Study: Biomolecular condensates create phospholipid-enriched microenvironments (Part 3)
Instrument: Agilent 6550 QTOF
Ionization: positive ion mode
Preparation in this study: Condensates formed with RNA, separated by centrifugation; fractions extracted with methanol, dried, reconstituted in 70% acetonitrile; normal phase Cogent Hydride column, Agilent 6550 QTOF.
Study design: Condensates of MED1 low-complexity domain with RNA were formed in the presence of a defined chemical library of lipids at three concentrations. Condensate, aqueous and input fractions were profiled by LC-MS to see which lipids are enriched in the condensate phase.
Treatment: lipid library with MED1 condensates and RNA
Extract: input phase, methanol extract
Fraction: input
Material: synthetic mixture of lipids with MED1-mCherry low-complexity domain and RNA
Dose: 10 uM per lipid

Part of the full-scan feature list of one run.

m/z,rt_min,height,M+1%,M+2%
272.187,1.64,1.1e4,-,-
254.141,1.64,1.1e4,-,-
300.255,1.64,1.1e4,-,-
265.181,1.64,1.1e4,-,-
183.138,1.64,1.1e4,-,-
253.143,1.64,1.1e4,-,-
281.176,1.64,1.1e4,-,-
165.091,1.64,1.1e4,-,-
168.102,1.64,1.0e4,-,-
269.175,1.64,1.0e4,-,-
302.196,1.64,1.0e4,-,-
721.507,1.64,1.0e4,-,-
222.148,1.64,9.9e3,-,-
238.179,1.64,9.4e3,-,-
328.212,1.64,9.4e3,-,-
155.071,1.64,9.1e3,-,-
374.293,1.64,9.1e3,-,-
283.156,1.64,9.0e3,-,-
195.102,1.64,8.8e3,-,-
309.171,1.64,8.8e3,-,-
346.262,1.64,8.7e3,-,-
232.155,1.64,8.1e3,-,-
773.587,1.65,2.3e4,58,-
316.284,1.65,2.2e4,-,-
183.101,1.65,1.6e4,-,-
383.984,1.65,1.5e4,-,-
428.382,1.65,1.2e4,-,-
292.225,1.65,1.2e4,-,-
346.010,1.65,1.2e4,-,-
341.304,1.65,1.1e4,-,-
139.075,1.65,9.9e3,-,-
115.075,1.65,9.6e3,-,-
298.202,1.65,9.3e3,-,-
267.124,1.65,9.1e3,-,-
358.296,1.65,8.8e3,-,-
325.308,1.65,7.3e3,-,-
85.010,1.67,3.6e4,-,-
402.321,1.67,1.3e4,-,-
278.211,1.67,1.2e4,-,-
473.266,1.67,9.5e3,-,-
629.152,1.69,1.9e4,-,-
172.097,1.70,3.1e4,-,-
415.085,1.70,3.1e4,-,-
776.136,1.70,2.4e4,-,-
224.164,1.72,2.7e4,-,-
396.394,1.72,1.6e4,-,-
262.177,1.72,1.5e4,-,-
132.065,1.74,3.9e4,-,-
177.088,1.74,2.8e4,-,-
678.478,1.74,2.7e4,-,-
247.093,1.74,2.1e4,-,-
672.525,1.75,2.3e4,-,-
903.397,1.75,1.8e4,-,-
281.248,1.77,2.4e4,-,-
551.503,1.79,3.1e4,-,-
380.014,1.80,3.4e4,-,-
730.567,1.80,3.3e4,-,-
307.079,1.82,3.7e4,-,-
150.988,1.82,2.2e4,-,-
448.363,1.82,1.2e4,-,-
788.609,1.83,3.6e4,49,-
292.114,1.83,3.0e4,-,-
590.207,1.83,1.9e4,-,-
573.180,1.85,1.8e4,-,-
97.064,1.87,1.2e4,-,-
655.145,1.89,3.9e4,-,-
446.091,1.89,3.6e4,-,-
329.095,1.89,2.6e4,-,-
688.520,1.89,2.2e4,-,-
657.142,1.89,1.3e4,-,-
501.132,1.89,1.2e4,-,-
255.159,1.90,3.7e4,28,-
129.065,1.90,2.7e4,-,-
314.095,1.90,1.5e4,-,-
143.080,1.90,1.5e4,-,-
159.076,1.92,3.1e4,-,-
776.136,1.92,1.1e4,-,-
371.315,1.94,2.9e4,-,-
271.226,1.94,2.0e4,-,-
371.075,1.94,1.9e4,-,-
203.105,1.94,1.8e4,-,-
272.187,1.94,1.7e4,-,-
629.152,1.94,1.7e4,-,-
267.159,1.94,1.5e4,-,-
338.234,1.94,1.3e4,-,-
473.265,1.94,1.2e4,-,-
220.141,1.94,1.2e4,-,-
131.081,1.95,3.8e4,-,-
335.330,1.95,3.0e4,-,-
89.034,1.95,2.9e4,-,-
299.258,1.95,2.7e4,-,-
287.194,1.95,2.7e4,-,-
285.242,1.95,2.4e4,-,-
291.263,1.95,2.3e4,-,-
311.295,1.95,2.1e4,-,-
279.160,1.95,2.1e4,-,-
232.118,1.95,2.0e4,-,-
257.214,1.95,1.7e4,-,-
492.389,1.95,1.7e4,-,-
217.106,1.95,1.7e4,-,-
370.223,1.95,1.7e4,-,-
181.122,1.95,1.6e4,-,-
199.133,1.95,1.5e4,-,-
287.223,1.95,1.5e4,-,-
121.051,1.95,1.5e4,-,-
186.076,1.95,1.4e4,-,-
301.239,1.95,1.4e4,-,-
268.067,1.95,1.4e4,-,-
330.265,1.95,1.3e4,-,-
273.207,1.95,1.3e4,-,-
197.153,1.95,1.3e4,-,-
363.361,1.95,1.3e4,-,-
256.263,1.95,1.2e4,-,-
289.249,1.95,1.1e4,-,-
265.214,1.95,1.1e4,-,-
302.237,1.95,1.1e4,-,-
346.259,1.95,1.1e4,-,-
274.201,1.95,1.1e4,-,-
386.327,1.95,1.1e4,-,-
269.247,1.97,3.9e4,-,-
269.211,1.97,3.4e4,-,-
227.164,1.97,3.3e4,-,-
353.233,1.97,3.3e4,-,-
241.215,1.97,3.2e4,-,-
391.284,1.97,3.2e4,33,-
241.182,1.97,3.1e4,-,-
227.199,1.97,3.1e4,-,-
207.065,1.97,2.9e4,-,-
273.171,1.97,2.7e4,-,-
307.299,1.97,2.6e4,-,-
271.191,1.97,2.4e4,-,-
313.237,1.97,2.2e4,-,-
285.207,1.97,2.2e4,-,-
149.059,1.97,2.1e4,-,-
257.175,1.97,2.1e4,-,-
342.226,1.97,2.1e4,-,-
432.238,1.97,2.0e4,-,-
313.158,1.97,2.0e4,-,-
267.195,1.97,1.9e4,-,-
229.143,1.97,1.9e4,-,-
167.106,1.97,1.8e4,-,-
314.272,1.97,1.7e4,-,-
349.346,1.97,1.6e4,-,-
277.249,1.97,1.6e4,-,-
341.196,1.97,1.6e4,-,-
183.101,1.97,1.6e4,-,-
246.171,1.97,1.6e4,-,-
258.207,1.97,1.6e4,-,-
329.270,1.97,1.5e4,-,-
307.202,1.97,1.5e4,-,-
286.239,1.97,1.5e4,-,-
199.169,1.97,1.5e4,-,-
251.196,1.97,1.5e4,-,-
279.230,1.97,1.5e4,-,-
325.309,1.97,1.4e4,-,-
155.070,1.97,1.4e4,-,-
169.086,1.97,1.4e4,-,-
197.117,1.97,1.4e4,-,-
243.195,1.97,1.3e4,-,-
249.221,1.97,1.3e4,-,-
342.304,1.97,1.3e4,-,-
198.185,1.97,1.3e4,-,-
265.252,1.97,1.3e4,-,-
372.239,1.97,1.3e4,-,-
254.141,1.97,1.3e4,-,-
185.117,1.97,1.2e4,-,-
227.128,1.97,1.2e4,-,-
275.163,1.97,1.2e4,-,-
261.240,1.97,1.2e4,-,-
256.194,1.97,1.2e4,-,-
356.319,1.97,1.1e4,-,-
301.207,1.97,1.1e4,-,-
216.159,1.97,1.1e4,-,-
269.139,1.97,1.1e4,-,-
232.155,1.97,1.1e4,-,-
295.262,1.97,1.1e4,-,-
193.122,1.97,1.1e4,-,-
264.144,1.97,1.1e4,-,-
190.105,1.97,1.1e4,-,-
127.050,1.97,1.1e4,-,-
205.085,1.97,1.0e4,-,-
191.105,1.97,1.0e4,-,-
351.061,1.97,9.8e3,-,-
219.137,1.98,4.1e4,-,-
297.242,1.98,3.3e4,-,-
255.194,1.98,3.2e4,-,-
313.273,1.98,3.1e4,-,-
173.083,1.98,3.1e4,-,-
255.231,1.98,3.0e4,-,-
311.256,1.98,2.5e4,-,-
195.136,1.98,2.4e4,-,-
327.289,1.98,2.4e4,-,-
213.184,1.98,2.2e4,-,-
323.185,1.98,1.9e4,-,-
272.223,1.98,1.9e4,-,-
299.222,1.98,1.8e4,-,-
111.044,1.98,1.8e4,-,-
243.159,1.98,1.8e4,-,-
370.259,1.98,1.8e4,-,-
236.128,1.98,1.7e4,-,-
